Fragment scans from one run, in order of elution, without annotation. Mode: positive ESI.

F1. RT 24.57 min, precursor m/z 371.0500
mz: 116.9677 159.0142 195.0351 268.9489 310.9959 329.0064 353.0425 371.0530
Height: 0.140 0.030 1.000 0.081 0.099 0.109 0.042 0.058

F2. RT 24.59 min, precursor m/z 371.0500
mz: 128.9819 147.0770 195.0356 203.1447 241.2068 259.1642 269.0520 295.0599 310.8156 325.3170 326.3307 329.0036 353.2573 355.0875
Height: 0.160 0.126 0.227 0.039 0.198 0.550 0.049 0.116 0.088 0.066 0.050 1.000 0.388 0.599

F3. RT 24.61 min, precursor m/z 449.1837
mz: 146.9985 165.0345 242.9780 294.2905 393.1115 417.1531 431.2016
Height: 0.096 0.030 1.000 0.049 0.036 0.282 0.103

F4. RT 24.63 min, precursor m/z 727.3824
mz: 369.2190 370.2390 607.6570 629.6083 653.3849 654.3336 655.0486 664.6991 667.5475 668.5413 669.3596 695.5282 709.6178 710.5015
Height: 0.078 0.119 0.057 0.346 0.189 1.000 0.063 0.037 0.047 0.053 0.657 0.030 0.068 0.043

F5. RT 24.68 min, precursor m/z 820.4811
mz: 617.4823 633.6850 634.8418 635.7062 696.4536 697.5248 701.5861 733.6035 761.6056 773.5125 784.6248 789.4171 802.4895 803.4280
Height: 0.118 0.061 0.141 0.796 0.093 0.056 0.056 0.135 0.085 0.594 0.103 1.000 0.526 0.060

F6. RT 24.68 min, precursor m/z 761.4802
mz: 151.0748 184.0724 185.0761 191.1421
Height: 0.042 1.000 0.103 0.115

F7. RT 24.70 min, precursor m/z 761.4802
mz: 183.9563 431.0685 505.2916 506.1487 548.1129 576.5486 604.2194 659.8783 660.5948 698.4531 701.5839 716.4095 743.4707 744.3906
Height: 0.579 0.073 0.132 0.167 0.096 0.193 0.081 0.082 0.115 0.912 0.089 1.000 0.200 0.104

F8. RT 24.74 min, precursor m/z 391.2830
mz: 71.0594 113.0535 148.9498 167.0515 261.1516 279.1691 373.3797
Height: 0.124 0.301 1.000 0.227 0.230 0.984 0.105

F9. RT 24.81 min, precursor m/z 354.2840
mz: 103.0378 175.0238 266.9458 309.2784 336.3031 337.2028
Height: 1.000 0.681 0.062 0.039 0.114 0.329

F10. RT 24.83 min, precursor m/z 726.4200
mz: 369.1485 447.1885 628.5082 652.4288 653.3486 663.3577 666.4855 667.5543 708.4325 709.5784 717.7178
Height: 0.223 0.077 0.069 0.047 1.000 0.049 0.046 0.119 0.063 0.031 0.038

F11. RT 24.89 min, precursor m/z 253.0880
mz: 111.1086 123.1505 127.0206 137.1589 152.9250 169.0316 183.0719 192.9578 195.0675 197.0683 207.1607 210.9888 217.2216 235.1578
Height: 0.057 0.061 0.041 0.048 0.038 0.056 0.059 0.173 0.344 0.098 0.111 0.719 0.172 1.000

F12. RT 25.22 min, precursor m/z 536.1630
mz: 149.0443 167.0548 221.0836 223.0625 225.0422 239.0943 281.0501 299.0607 318.1438 326.9647 341.0169 344.9749 359.0274 415.0351
Height: 0.568 0.144 0.117 0.098 0.047 0.059 0.767 1.000 0.125 0.061 0.096 0.242 0.140 0.445

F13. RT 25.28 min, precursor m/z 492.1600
mz: 141.1101 338.3318 429.1592 432.4303 434.3837 446.1830 447.3321 473.5455 474.3731 475.3142
Height: 0.049 0.035 0.049 0.041 0.034 0.039 1.000 0.079 0.302 0.097

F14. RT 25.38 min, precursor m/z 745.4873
mz: 184.0572 191.1528 410.2332 508.4978 531.7025 532.3239 588.3768 604.7163 644.4569 647.5762 685.4714 686.5781 700.4377 727.5042
Height: 0.067 0.478 0.173 0.067 0.085 0.263 0.325 0.079 0.882 0.171 0.101 0.126 1.000 0.326

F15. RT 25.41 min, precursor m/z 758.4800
mz: 184.0131 280.9841 298.8224 341.0323 355.1649 415.1629 429.0701 503.0942 504.1486 660.6547 698.5496 699.6357 740.7271 741.6378
Height: 1.000 0.644 0.045 0.171 0.112 0.082 0.377 0.717 0.085 0.055 0.095 0.209 0.197 0.061

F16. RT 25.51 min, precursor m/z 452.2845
mz: 258.2460 317.3210 389.2594 392.3342 393.2523 394.2401 396.2254 406.3983 407.2754 408.1090 416.3335 434.2685 435.2691
Height: 0.146 0.041 0.228 0.069 0.039 0.056 0.049 0.045 1.000 0.035 0.035 0.600 0.248

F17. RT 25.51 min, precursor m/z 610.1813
mz: 149.0442 167.0547 221.0833 239.0936 266.9972 281.0500 285.0082 299.0605 344.9751 355.0683 400.9826 415.0346 418.9928
Height: 0.156 0.037 0.278 0.135 0.032 0.140 0.319 0.205 0.059 1.000 0.113 0.084 0.066

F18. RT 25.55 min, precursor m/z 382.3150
mz: 103.0735 175.0271 220.2129 319.2057 322.2419 324.1978 325.1324 336.2599 337.2947 339.2805 347.3136 364.2498 365.2871
Height: 1.000 0.577 0.042 0.040 0.082 0.057 0.041 0.055 0.359 0.070 0.076 0.427 0.190

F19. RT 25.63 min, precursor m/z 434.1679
mz: 237.0304 385.0946 416.9222
Height: 0.305 1.000 0.360

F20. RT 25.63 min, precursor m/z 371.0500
mz: 116.9677 195.0352 268.9490 310.9960 329.0065 353.0426 371.0536
Height: 0.156 1.000 0.083 0.104 0.112 0.047 0.060

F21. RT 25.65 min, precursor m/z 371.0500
mz: 129.0066 146.9814 195.0210 241.0171 259.1172 295.0348 310.9843 313.1976 326.3228 328.9503 329.8991 352.9812 354.1789 355.0525
Height: 0.110 0.102 0.226 0.140 0.420 0.107 0.139 0.034 0.037 1.000 0.044 0.384 0.045 0.373

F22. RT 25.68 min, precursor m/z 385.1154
mz: 103.0750 149.0441 163.0598 181.0703 237.0784 281.0499 297.0454 299.0605 324.3249
Height: 0.050 0.127 1.000 0.267 0.036 0.156 0.040 0.236 0.471

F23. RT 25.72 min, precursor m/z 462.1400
mz: 381.1512 399.2115 417.3318 443.4572 444.4915 445.1082 445.9485
Height: 0.035 0.118 0.115 0.109 0.228 1.000 0.035

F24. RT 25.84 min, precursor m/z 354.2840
mz: 103.0597 175.0356 267.0058 309.2082 336.3324 337.2195
Height: 1.000 0.668 0.083 0.037 0.113 0.344

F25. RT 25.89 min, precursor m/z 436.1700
mz: 100.0917 237.0206 239.0226 325.0723 343.2262 387.0741 391.2701 417.3513 418.4539 419.2647
Height: 0.049 0.106 0.139 0.032 0.031 0.739 1.000 0.086 0.255 0.226

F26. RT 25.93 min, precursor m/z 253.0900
mz: 95.1080 123.1608 155.1318 169.1037 177.1770 181.1482 189.1962 193.0744 195.0977 197.0391 207.1720 211.0568 217.1727 235.1857
Height: 0.037 0.041 0.031 0.121 0.051 0.043 0.043 0.160 0.426 0.073 0.125 0.753 0.212 1.000

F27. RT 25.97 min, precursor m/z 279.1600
mz: 149.0548 167.0928 205.0067 219.1996 221.2010 223.1363 243.1080 251.2852 261.2194
Height: 0.223 0.053 1.000 0.032 0.047 0.055 0.069 0.034 0.331

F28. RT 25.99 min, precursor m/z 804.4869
mz: 184.0388 605.5642 619.5441 620.3979 654.4375 717.5869 745.5046 757.5740 773.5022 785.6796 786.5245 787.4888
Height: 0.031 0.177 1.000 0.038 0.047 0.046 0.107 0.050 0.229 0.038 0.159 0.037

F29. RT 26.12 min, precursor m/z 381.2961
mz: 151.0872 165.1671 251.1978 267.1810 269.1834 321.2151 323.2871 325.1998 335.2597 336.2689 337.0765 345.3245 363.2486 364.2627
Height: 0.057 0.064 0.073 0.055 0.135 0.198 0.070 0.771 0.067 0.052 0.059 0.223 1.000 0.140

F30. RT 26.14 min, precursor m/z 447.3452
mz: 99.0623 141.0478 148.9562 289.0279 307.1738 384.1826 387.2299 389.2097 402.0633 429.3963 431.0014 447.3416
Height: 0.125 0.611 0.055 1.000 0.381 0.042 0.095 0.045 0.083 0.183 0.652 0.153

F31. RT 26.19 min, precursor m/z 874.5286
mz: 482.8289 575.6036 590.3331 671.6002 689.7704 690.7637 758.4906 787.5043 788.6240 814.6519 815.8121 838.6014 856.5481 857.4728
Height: 0.055 0.056 0.072 0.057 1.000 0.070 0.061 0.373 0.053 0.066 0.055 0.091 0.638 0.171

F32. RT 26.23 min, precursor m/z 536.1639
mz: 147.0654 149.0443 167.0547 221.0837 223.0626 225.0424 239.0942 281.0502 299.0608 326.9644 341.0171 344.9753 359.0272 415.0353
Height: 0.033 0.584 0.123 0.121 0.106 0.035 0.054 0.746 1.000 0.075 0.096 0.254 0.130 0.391

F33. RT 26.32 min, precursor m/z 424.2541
mz: 125.0755 230.2523 265.1774 294.2248 336.2443 361.3032 363.9139 365.0451 378.3514 379.3422 388.3714 405.6778 406.3438 407.3916
Height: 0.070 0.142 0.067 0.063 0.077 0.165 0.164 0.137 0.080 0.463 0.195 0.148 1.000 0.726

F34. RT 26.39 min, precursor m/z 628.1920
mz: 207.0633 223.0381 297.1832 341.3555 342.2745 355.0569 371.1317 445.1548 565.3530 568.4594 593.1778 609.6036 610.6443 611.3907
Height: 0.097 0.374 0.040 0.756 0.209 0.220 1.000 0.348 0.040 0.043 0.367 0.087 0.193 0.115

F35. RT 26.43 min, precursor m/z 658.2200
mz: 207.0012 223.0167 223.9918 225.0054 355.0600 356.0588 357.0499 371.0713 372.0623 373.0849 445.0982 446.1577 447.1182 595.1520
Height: 0.073 0.250 0.104 0.139 0.216 0.170 0.396 0.555 0.396 1.000 0.132 0.132 0.485 0.365

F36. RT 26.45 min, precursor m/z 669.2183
mz: 384.2677 447.0463 481.3788 484.3880 545.6290 571.4282 605.5530 611.3203 613.2861 623.4912 624.5264 633.5748 650.7632 651.5435
Height: 0.179 0.184 0.229 0.530 0.149 1.000 0.284 0.161 0.324 0.223 0.182 0.174 0.589 0.759

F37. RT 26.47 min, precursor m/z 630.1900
mz: 223.0546 224.9202 355.0195 357.0501 371.0342 372.0617 373.0541 445.1914 446.1535 447.0397 595.1548 611.6112 612.4647 613.1580
Height: 0.337 0.127 0.114 0.183 0.588 0.371 1.000 0.171 0.134 0.435 0.542 0.128 0.137 0.212

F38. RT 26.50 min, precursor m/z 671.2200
mz: 294.8477 353.3436 385.2872 407.4767 529.4822 541.4989 551.1561 572.6034 573.5888 574.6858 608.2968 611.3555 653.4968 654.4811
Height: 0.119 0.152 0.138 0.155 0.220 0.133 0.235 0.222 0.514 0.119 0.192 0.225 1.000 0.190

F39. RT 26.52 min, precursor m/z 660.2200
mz: 223.0161 224.9571 357.0360 358.0475 359.0318 371.0671 372.0690 373.0363 374.0838 375.0552 447.1014 448.0632 449.0898 597.0331
Height: 0.145 0.190 0.442 0.171 0.244 0.229 0.323 1.000 0.462 0.743 0.335 0.215 0.420 0.565

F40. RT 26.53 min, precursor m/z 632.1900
mz: 223.0576 224.9608 358.1024 359.1544 373.0750 373.9993 375.1301 447.0934 448.2480 449.1405 574.3831 597.0115 614.4280 615.1258
Height: 0.196 0.406 0.169 0.172 0.818 0.386 0.571 0.205 0.208 0.471 0.221 1.000 0.379 0.388

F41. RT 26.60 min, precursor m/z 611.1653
mz: 149.0443 221.0835 222.0839 239.0933 281.0505 282.0504 285.0084 286.0083 299.0601 300.0611 355.0684 356.0689 401.9835 416.0359
Height: 0.218 0.259 0.139 0.138 0.120 0.079 0.228 0.186 0.132 0.142 0.630 1.000 0.124 0.096

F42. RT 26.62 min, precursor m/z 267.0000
mz: 98.9840 109.1014 116.9671 123.0801 169.0850 239.1986 249.1841 250.9663 266.9984
Height: 0.005 0.005 0.006 0.006 0.008 0.006 0.009 0.012 1.000

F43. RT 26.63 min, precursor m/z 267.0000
mz: 95.0859 123.1237 155.0526 169.0718 192.8714 203.2016 207.1325 209.1716 211.1458 221.1837 231.1861 239.2459 248.1642 249.1998
Height: 0.062 0.075 0.064 0.175 0.066 0.101 0.198 0.164 0.367 0.067 0.212 0.148 0.067 1.000

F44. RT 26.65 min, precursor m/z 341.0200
mz: 95.0506 109.1136 111.0018 123.0267 137.0803 249.2972 267.1489 281.1864 285.2759 299.1935 322.2708 323.2795 325.0320 326.0246
Height: 0.268 0.227 0.138 0.180 0.186 0.131 0.477 0.418 1.000 0.187 0.108 0.367 0.471 0.295

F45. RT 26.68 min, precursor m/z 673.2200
mz: 341.2563 382.2758 399.3512 400.2316 574.5314 575.5197 612.4503 613.3019 615.5342 638.3141 654.6516 655.4470 656.3819 657.1624
Height: 0.229 0.253 0.277 0.261 0.378 0.515 0.286 0.262 0.283 0.842 0.517 1.000 0.523 0.256

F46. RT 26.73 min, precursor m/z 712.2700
mz: 446.2682 582.4401 600.6578 614.5535 617.0911 618.6237 627.1088 631.5903 636.4690 652.5779 669.2916 677.4484 694.3545 695.5016
Height: 0.118 0.143 0.151 0.427 0.134 0.183 0.198 0.268 0.143 0.139 0.236 0.133 1.000 0.313

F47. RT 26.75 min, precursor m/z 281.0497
mz: 137.1651 171.1429 182.9830 197.2157 207.1637 221.1314 222.9786 225.1873 235.2728 239.1149 245.1695 253.2546 263.2366 264.2913
Height: 0.048 0.042 0.050 0.048 0.097 0.397 0.063 0.047 0.141 0.109 0.201 0.062 1.000 0.071

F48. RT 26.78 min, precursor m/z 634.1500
mz: 536.4688 575.5336 576.4688 615.6423 616.5118 617.5033
Height: 0.226 0.209 0.235 0.562 0.689 1.000

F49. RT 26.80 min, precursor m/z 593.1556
mz: 195.0786 355.0962 371.0880 399.2646 495.4917 503.4305 505.5281 533.3262 534.5090 547.4303 574.5139 575.5594 577.3899 585.0851
Height: 0.194 0.433 0.117 0.243 0.139 0.157 0.120 0.306 0.140 0.122 0.299 1.000 0.147 0.355

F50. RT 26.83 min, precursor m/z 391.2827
mz: 71.0999 85.1038 113.0431 141.1533 148.9424 166.9376 232.9957 247.1248 251.0817 261.0482 279.0692 289.0215 373.3092
Height: 0.177 0.127 0.506 0.103 0.967 0.176 0.245 0.035 0.083 0.712 1.000 0.088 0.063

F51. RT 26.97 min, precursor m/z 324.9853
mz: 123.0828 151.0431 249.2098 251.1340 265.1627 267.2722 268.1605 279.0701 283.3076 289.2451 297.0905 306.1986 307.2315 308.2177
Height: 0.061 0.064 0.069 0.091 0.057 0.151 0.052 0.249 0.083 0.191 0.055 0.141 1.000 0.087

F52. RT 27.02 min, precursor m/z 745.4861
mz: 203.1432 219.0793 560.3012 615.4112 647.4819 671.5706 672.4324 685.5701 687.4318 727.7092 728.4857
Height: 0.066 1.000 0.042 0.031 0.032 0.063 0.066 0.046 0.039 0.165 0.221

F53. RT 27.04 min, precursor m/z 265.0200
mz: 135.1176 149.1530 167.0807 177.0869 181.0386 187.0775 189.1522 193.0511 205.0721 207.1420 219.1752 229.0729 237.2621 247.1081
Height: 0.055 0.096 0.066 0.060 0.058 0.050 0.107 0.044 0.067 0.129 0.116 0.137 0.042 1.000

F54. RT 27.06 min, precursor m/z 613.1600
mz: 355.1335 356.0967 357.0491 358.0429 367.2489 418.4199 449.4605 549.4989 550.4871 555.5910 567.5297 580.1528 595.4940 596.6084
Height: 0.347 0.647 1.000 0.826 0.114 0.110 0.160 0.171 0.139 0.135 0.163 0.134 0.694 0.257

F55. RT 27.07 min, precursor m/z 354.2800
mz: 103.0626 175.0430 266.9731 309.1450 336.4030 337.2366 339.0601
Height: 1.000 0.757 0.635 0.030 0.094 0.344 0.043

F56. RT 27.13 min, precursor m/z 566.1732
mz: 223.0974 281.0481 297.0548 298.9483 372.0756 461.2068 503.4584 506.4145 508.4137 521.2083 530.3923 547.6000 548.3700 549.4520
Height: 0.087 0.221 0.194 0.224 0.094 0.108 0.208 0.114 0.075 1.000 0.106 0.126 0.512 0.398

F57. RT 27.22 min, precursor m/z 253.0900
mz: 123.1212 147.0586 151.1483 165.1259 169.0660 175.0700 177.0750 179.0956 193.0761 195.0369 197.2223 210.9929 217.0858 235.1548
Height: 0.061 0.042 0.058 0.058 0.073 0.039 0.064 0.040 0.213 0.571 0.035 0.840 0.172 1.000

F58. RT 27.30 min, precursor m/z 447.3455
mz: 99.1184 141.0350 149.0396 166.9846 279.1420 289.1659 307.1154 329.3107 335.2549 343.0411 384.2832 402.2655 429.3791 431.1633
Height: 0.153 0.821 0.105 0.083 0.084 1.000 0.426 0.090 0.417 0.066 0.080 0.113 0.307 0.780

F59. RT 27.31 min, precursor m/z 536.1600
mz: 100.1119 149.0442 167.0547 221.0832 223.0624 239.0935 281.0500 299.0606 326.9640 341.0162 344.9748 359.0268 415.0349 503.1053
Height: 0.037 0.492 0.098 0.115 0.107 0.053 0.743 1.000 0.040 0.115 0.142 0.158 0.566 0.067

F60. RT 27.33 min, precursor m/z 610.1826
mz: 149.0441 167.0549 221.0832 225.0416 239.0936 266.9975 281.0498 285.0083 299.0605 344.9748 355.0683 400.9825 415.0352 418.9926
Height: 0.487 0.101 0.534 0.071 0.256 0.152 0.305 1.000 0.432 0.158 0.865 0.251 0.060 0.137

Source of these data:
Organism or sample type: Mus musculus
Acquired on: LTQ Orbitrap Velos
Study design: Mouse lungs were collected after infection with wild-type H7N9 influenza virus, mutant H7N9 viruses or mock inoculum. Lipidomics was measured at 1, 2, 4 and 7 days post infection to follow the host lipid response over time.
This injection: time: 4 days; material: lung; method: lipidomics LC-MS/MS positive mode, LTQ Orbitrap Velos
Study: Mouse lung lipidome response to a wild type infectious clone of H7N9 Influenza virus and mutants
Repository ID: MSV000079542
